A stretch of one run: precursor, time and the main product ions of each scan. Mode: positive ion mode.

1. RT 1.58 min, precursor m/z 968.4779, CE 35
127.0863 , 21
128.8360 , 13
137.8578 , 17
141.9181 , 15
192.9949 , 19
202.9014 , 20
247.8636 , 24
260.0014 , 20
266.2907 , 19
291.8293 , 24
305.7273 , 20
316.7910 , 21
328.7526 , 20
371.4031 , 22
507.4376 , 22
573.9109 , 24
712.6608 , 26
802.4367 , 23
968.4712 , 100

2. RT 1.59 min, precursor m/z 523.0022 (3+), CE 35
131.0704 , 6
133.0858 , 100
134.0892 , 6
137.7472 , 6
141.0231 , 6
155.0991 , 12
164.8135 , 6
173.4569 , 63
173.4661 , 14
177.1122 , 49
191.6732 , 7
199.1261 , 13
221.1382 , 27
242.6593 , 8
243.1516 , 11
260.9016 , 8
282.1455 , 11
283.1761 , 8
309.1905 , 8
369.4634 , 7
432.7409 , 7
445.0948 , 8
452.3625 , 9
471.0836 , 8
500.9778 , 7
635.3820 , 9
900.7964 , 8
1244.3073 , 9

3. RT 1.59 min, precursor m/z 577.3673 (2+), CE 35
120.4705 , 7
124.0804 , 6
127.0865 , 9
129.1021 , 6
133.0857 , 100
155.0813 , 10
169.1335 , 9
173.4522 , 11
173.4612 , 53
177.0361 , 5
177.1120 , 43
199.1253 , 17
207.6385 , 7
221.1384 , 27
243.1518 , 8
258.0543 , 5
281.6287 , 5
283.1738 , 8
309.1914 , 6
381.5874 , 6
545.7928 , 6
548.4198 , 6
723.4318 , 7
828.5130 , 8
839.4541 , 7
910.1755 , 6
943.5659 , 7
1017.5821 , 6

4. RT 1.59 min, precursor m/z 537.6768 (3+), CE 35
140.4868 , 8
155.0815 , 19
155.0990 , 17
168.1068 , 12
173.4559 , 70
173.4654 , 30
175.0963 , 16
177.1121 , 100
199.1255 , 30
208.3345 , 10
218.1523 , 10
221.1384 , 64
226.1187 , 18
242.1502 , 12
243.1523 , 22
265.1656 , 23
283.1757 , 17
296.1251 , 17
327.2012 , 17
411.5742 , 13
413.0232 , 11
505.2537 , 13
524.2432 , 15
750.1091 , 14
872.5375 , 17
954.4519 , 14
997.9230 , 15
1092.6680 , 16

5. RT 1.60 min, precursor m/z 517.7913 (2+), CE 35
115.0865 , 11
127.0864 , 26
129.1020 , 9
141.1019 , 9
155.0815 , 31
169.1335 , 48
171.0762 , 8
173.4527 , 14
173.4622 , 80
197.1281 , 19
226.1187 , 11
254.1500 , 10
265.2664 , 7
303.2347 , 7
439.2532 , 10
439.7474 , 13
517.7896 , 100
556.3213 , 11
585.3085 , 17
623.3632 , 8
684.3790 , 10
710.3950 , 16
751.4186 , 15
780.4560 , 9
781.4326 , 23
809.4759 , 8
838.4538 , 51
929.7083 , 7

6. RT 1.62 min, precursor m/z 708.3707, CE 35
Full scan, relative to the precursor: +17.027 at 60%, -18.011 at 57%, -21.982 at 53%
86.0604 , 39
115.0875 , 35
127.0875 , 100
128.0717 , 41
129.1026 , 63
133.0869 , 38
135.9788 , 33
155.0824 , 71
160.8135 , 33
167.1193 , 32
169.1344 , 57
171.0773 , 65
211.1093 , 34
226.1204 , 91
230.8643 , 34
233.1921 , 34
237.8253 , 35
268.1308 , 47
282.1469 , 38
283.1419 , 44
285.1578 , 38
367.1646 , 41
456.3455 , 34

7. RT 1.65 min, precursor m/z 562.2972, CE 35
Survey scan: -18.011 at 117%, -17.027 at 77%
86.0600 , 7
86.0963 , 2
87.0440 , 8
89.0596 , 6
115.0866 , 2
117.1405 , 2
127.0863 , 5
129.1020 , 5
133.0861 , 7
155.0814 , 5
171.0769 , 3
211.1075 , 3
226.1185 , 4
250.1184 , 3
252.1335 , 2
268.1297 , 4
293.1601 , 3
297.1901 , 2
321.1567 , 3
333.1542 , 2
336.7105 , 2
369.1791 , 2
412.1947 , 2
491.2236 , 2
493.2419 , 6
518.2722 , 3
544.2889 , 5
562.2963 , 100

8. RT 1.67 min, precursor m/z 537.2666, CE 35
86.0600 , 56
89.0594 , 56
129.1021 , 100
159.0783 , 37
211.1077 , 33
245.2044 , 37
319.3950 , 37
357.7334 , 34
449.2880 , 34
473.2129 , 36
519.2587 , 42
537.2665 , 67

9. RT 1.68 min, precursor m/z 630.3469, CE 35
86.0599 , 38
86.0965 , 57
89.0597 , 55
120.0807 , 58
127.0867 , 76
128.0705 , 44
129.1022 , 71
155.0814 , 68
160.1080 , 35
169.1334 , 38
171.0761 , 59
226.1191 , 38
227.1029 , 50
284.1250 , 86
319.1739 , 63
339.0782 , 34
384.4120 , 31
403.1989 , 41
404.2291 , 36
416.2282 , 71
431.1918 , 57
432.2219 , 35
473.2126 , 34
473.2495 , 35
474.2344 , 100
566.3397 , 38
586.3356 , 42
612.3221 , 34

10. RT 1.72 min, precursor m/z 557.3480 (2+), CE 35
105.0698 , 100
106.9433 , 5
121.0647 , 36
129.8333 , 6
131.0852 , 7
133.0858 , 48
147.0805 , 11
157.5258 , 7
173.4569 , 75
173.4660 , 17
177.1120 , 29
177.5708 , 9
192.6033 , 8
199.1260 , 9
209.8665 , 8
221.1379 , 10
225.1278 , 13
269.1543 , 22
689.8805 , 9
805.7303 , 9
823.8434 , 12
992.5981 , 27

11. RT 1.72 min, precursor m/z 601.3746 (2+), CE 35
113.0592 , 9
115.8845 , 8
121.0646 , 47
128.8632 , 7
131.0704 , 9
133.0859 , 97
147.0805 , 19
152.7990 , 9
165.0914 , 11
173.4570 , 100
177.1120 , 54
182.9653 , 9
190.7712 , 9
199.1255 , 19
201.0967 , 10
210.1195 , 12
221.1382 , 34
226.7846 , 11
309.1906 , 11
309.7580 , 11
416.2571 , 21
480.6020 , 13
486.1351 , 12
502.2434 , 12
911.4835 , 13
964.5751 , 13
1080.6541 , 29
1173.7029 , 15

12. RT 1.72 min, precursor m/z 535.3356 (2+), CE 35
105.0697 , 100
119.0488 , 6
121.0647 , 40
131.0703 , 6
131.0855 , 6
133.0859 , 52
147.0805 , 6
147.9487 , 4
155.9394 , 4
165.0915 , 8
171.6312 , 5
173.4545 , 26
173.4640 , 36
177.1121 , 32
182.0794 , 5
199.1254 , 7
201.1120 , 5
209.1163 , 7
212.1390 , 6
221.1380 , 10
225.1271 , 8
229.8810 , 5
269.1536 , 16
270.4352 , 5
294.5817 , 6
306.8179 , 5
475.2310 , 7
948.5762 , 45

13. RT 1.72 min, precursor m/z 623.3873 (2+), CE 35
117.0908 , 12
121.0646 , 31
133.0858 , 73
173.4608 , 100
175.3931 , 11
177.1120 , 40
193.4559 , 11
199.1252 , 12
214.6991 , 11
219.2214 , 12
221.1386 , 22
229.6512 , 11
269.1539 , 18
313.3113 , 10
421.5904 , 11
428.9536 , 11
469.4302 , 11
478.9801 , 11
487.7601 , 11
568.2743 , 11
571.2919 , 10
627.0194 , 13
686.1987 , 11
742.5781 , 12
822.7941 , 10
916.5748 , 13
991.4032 , 12
1124.6779 , 15

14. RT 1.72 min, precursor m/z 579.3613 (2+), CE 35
117.0909 , 13
121.0646 , 47
129.1021 , 9
131.0701 , 11
131.0856 , 14
133.0858 , 77
161.7563 , 9
165.0912 , 9
173.4600 , 100
177.1121 , 47
199.1254 , 13
221.1382 , 22
251.1421 , 8
265.4160 , 8
269.1545 , 20
278.5131 , 8
282.6736 , 9
305.1754 , 10
353.2184 , 8
395.8173 , 9
422.3265 , 8
450.2715 , 9
453.2828 , 8
480.2591 , 13
525.5364 , 8
570.8519 , 11
746.5768 , 10
1036.6265 , 25

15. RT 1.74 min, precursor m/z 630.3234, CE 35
89.0597 , 6
95.0003 , 4
120.0993 , 4
127.0858 , 4
128.0706 , 7
129.1024 , 4
133.0856 , 8
134.9375 , 4
155.0814 , 7
227.1032 , 10
236.7758 , 5
284.1236 , 11
318.7798 , 5
347.2061 , 4
354.4051 , 5
416.2305 , 8
431.1927 , 6
630.3218 , 100

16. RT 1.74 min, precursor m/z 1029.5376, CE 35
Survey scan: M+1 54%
109.9933 , 1
114.9189 , 1
159.8176 , 2
183.2047 , 2
221.9259 , 2
222.8072 , 2
229.1746 , 2
289.0290 , 3
306.2214 , 2
370.0165 , 2
378.0869 , 2
535.9505 , 2
537.6888 , 2
553.1462 , 2
1029.5360 , 100

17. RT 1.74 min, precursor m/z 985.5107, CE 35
113.9392 , 1
120.8789 , 1
135.1652 , 2
153.1185 , 2
170.8404 , 2
186.9933 , 2
251.8592 , 2
339.0956 , 2
548.1393 , 2
548.2776 , 2
732.7093 , 2
830.7940 , 2
905.0792 , 2
973.4000 , 2
985.5110 , 100

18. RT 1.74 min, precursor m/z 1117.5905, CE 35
108.9501 , 2
111.0398 , 2
113.9880 , 2
128.9688 , 3
140.1429 , 3
149.8694 , 3
156.0361 , 3
163.1960 , 3
173.8875 , 3
890.6787 , 4
940.8083 , 4
1117.5887 , 100

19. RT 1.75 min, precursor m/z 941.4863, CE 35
98.9039 , 1
99.8548 , 1
140.0198 , 2
212.0032 , 2
352.7805 , 2
447.7595 , 2
481.5157 , 2
548.0428 , 3
923.4813 , 2
932.5671 , 3
941.4860 , 100

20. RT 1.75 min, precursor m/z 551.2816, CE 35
86.0963 , 26
89.0595 , 67
100.0867 , 36
102.1025 , 21
124.0811 , 21
127.0865 , 23
129.1020 , 36
133.0859 , 29
227.7461 , 22
242.1508 , 22
253.1184 , 21
284.1598 , 22
284.1771 , 21
362.9143 , 19
508.1370 , 19
551.2861 , 100

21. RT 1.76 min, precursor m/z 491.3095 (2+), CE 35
105.0698 , 100
121.0647 , 29
133.0858 , 35
147.0805 , 8
165.0909 , 10
173.4539 , 5
173.4633 , 12
177.1122 , 16
199.1253 , 6
221.1386 , 7
225.1272 , 8
269.1536 , 8
547.3327 , 4
591.3580 , 6
843.4937 , 12
860.5216 , 28

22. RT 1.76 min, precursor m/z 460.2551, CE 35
70.0650 , 26
72.0807 , 12
86.0600 , 14
86.0964 , 8
105.0697 , 8
120.0806 , 20
129.1022 , 13
133.0860 , 15
200.1393 , 10
316.2310 , 7
361.1490 , 11
361.1853 , 10
382.8665 , 7
460.2543 , 100

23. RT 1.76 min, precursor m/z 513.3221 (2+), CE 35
105.0698 , 100
121.0647 , 33
133.0858 , 59
147.0803 , 7
147.3441 , 5
147.3540 , 12
147.3642 , 6
147.3741 , 5
149.0961 , 5
165.0909 , 7
173.4624 , 21
177.1121 , 22
221.1387 , 10
265.1637 , 7
269.1540 , 8
283.1758 , 5
309.1907 , 6
327.2020 , 10
328.2059 , 9
496.3951 , 7
513.3156 , 6
547.3304 , 5
635.3850 , 7
652.4108 , 5
679.4125 , 6
887.5242 , 7
904.5466 , 34
905.5515 , 4

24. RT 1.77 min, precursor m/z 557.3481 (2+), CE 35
105.0697 , 100
121.0647 , 43
131.0701 , 11
131.0854 , 11
133.0857 , 93
147.0804 , 14
173.4541 , 35
173.4637 , 64
177.1120 , 41
199.1245 , 10
221.1382 , 35
225.1271 , 14
234.7344 , 9
243.1512 , 12
269.1536 , 13
357.3371 , 10
371.2278 , 11
372.2317 , 9
392.2161 , 9
476.3455 , 9
554.2017 , 9
554.2473 , 10
593.2480 , 9
679.4125 , 11
723.4367 , 10
784.4859 , 11
786.6793 , 10
992.6027 , 29

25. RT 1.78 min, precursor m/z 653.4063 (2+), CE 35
121.0646 , 28
131.0704 , 9
131.0855 , 16
133.0858 , 96
147.0803 , 36
173.4528 , 13
173.4616 , 71
175.0963 , 10
177.1121 , 42
199.1253 , 10
221.1384 , 24
223.1118 , 9
225.1272 , 63
227.2004 , 13
243.1514 , 10
251.1435 , 13
269.1533 , 12
283.1751 , 9
373.2170 , 26
592.8630 , 14
653.4090 , 18
696.4362 , 10
784.4911 , 12
872.5391 , 10
1080.6494 , 13
1167.6874 , 14
1184.7134 , 100
1185.7152 , 20

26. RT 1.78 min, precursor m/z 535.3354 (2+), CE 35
105.0697 , 100
106.0732 , 6
117.0909 , 7
121.0647 , 34
131.0701 , 9
133.0858 , 76
147.0801 , 11
165.0911 , 12
173.4545 , 27
173.4639 , 40
177.1121 , 33
199.1254 , 12
209.1176 , 5
221.1385 , 11
225.1269 , 7
242.9913 , 6
269.1536 , 11
270.6467 , 5
288.2271 , 6
309.1905 , 5
353.2174 , 6
405.1552 , 6
406.2486 , 10
547.3358 , 6
679.4105 , 7
696.4362 , 10
876.5352 , 6
948.5726 , 32

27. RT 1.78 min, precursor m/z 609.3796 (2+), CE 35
121.0646 , 27
131.0703 , 13
131.0852 , 9
132.8282 , 7
133.0858 , 67
136.0831 , 8
147.0803 , 28
149.0964 , 8
173.4615 , 67
175.9086 , 7
177.1120 , 37
221.1385 , 19
225.1273 , 50
251.1429 , 11
269.1537 , 18
300.3947 , 9
318.0887 , 10
343.5262 , 7
369.3268 , 9
373.2169 , 18
430.7041 , 9
609.3768 , 22
633.0020 , 12
992.5963 , 15
1079.6401 , 13
1096.6614 , 100
1097.6691 , 14
1164.7798 , 10

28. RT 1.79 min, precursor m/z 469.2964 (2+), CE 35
105.0697 , 100
121.0646 , 35
131.0703 , 4
131.0857 , 5
133.0858 , 44
147.0803 , 11
165.0910 , 8
173.4595 , 24
177.1120 , 16
209.1171 , 4
221.1383 , 7
225.1269 , 4
269.1539 , 6
283.1751 , 18
284.1789 , 11
452.3672 , 9
547.3353 , 5
799.4715 , 8
816.4949 , 32
817.4991 , 5

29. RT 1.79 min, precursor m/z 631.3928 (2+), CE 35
117.0909 , 6
121.0646 , 23
131.0704 , 5
131.0853 , 12
133.0858 , 68
141.7758 , 5
147.0804 , 19
149.0963 , 10
173.4618 , 91
177.1122 , 32
196.3422 , 6
210.1933 , 5
221.1387 , 21
223.1121 , 12
225.1273 , 47
232.1249 , 7
251.1431 , 12
265.1661 , 9
269.1538 , 14
373.2175 , 16
570.8450 , 10
610.0303 , 7
740.4616 , 9
1036.6260 , 19
1123.6621 , 18
1140.6876 , 100
1141.6919 , 16
1183.6766 , 8

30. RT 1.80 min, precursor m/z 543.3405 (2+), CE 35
105.0697 , 100
121.0647 , 6
133.0858 , 15
147.0803 , 7
173.4590 , 12
177.1121 , 6
225.1274 , 11
373.2168 , 4
860.5215 , 7
947.5555 , 8
964.5835 , 34
965.5883 , 9

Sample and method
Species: Homo sapiens
MS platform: Obitrap ID-X Tribrid
Sample: method: reversed-phase C18, positive ESI, lipidomics; clinical group: deceased body donor; material: tibial bone; decomposition stage: Fresh; time: 2-10 days (fresh, pre-placement)
Dataset: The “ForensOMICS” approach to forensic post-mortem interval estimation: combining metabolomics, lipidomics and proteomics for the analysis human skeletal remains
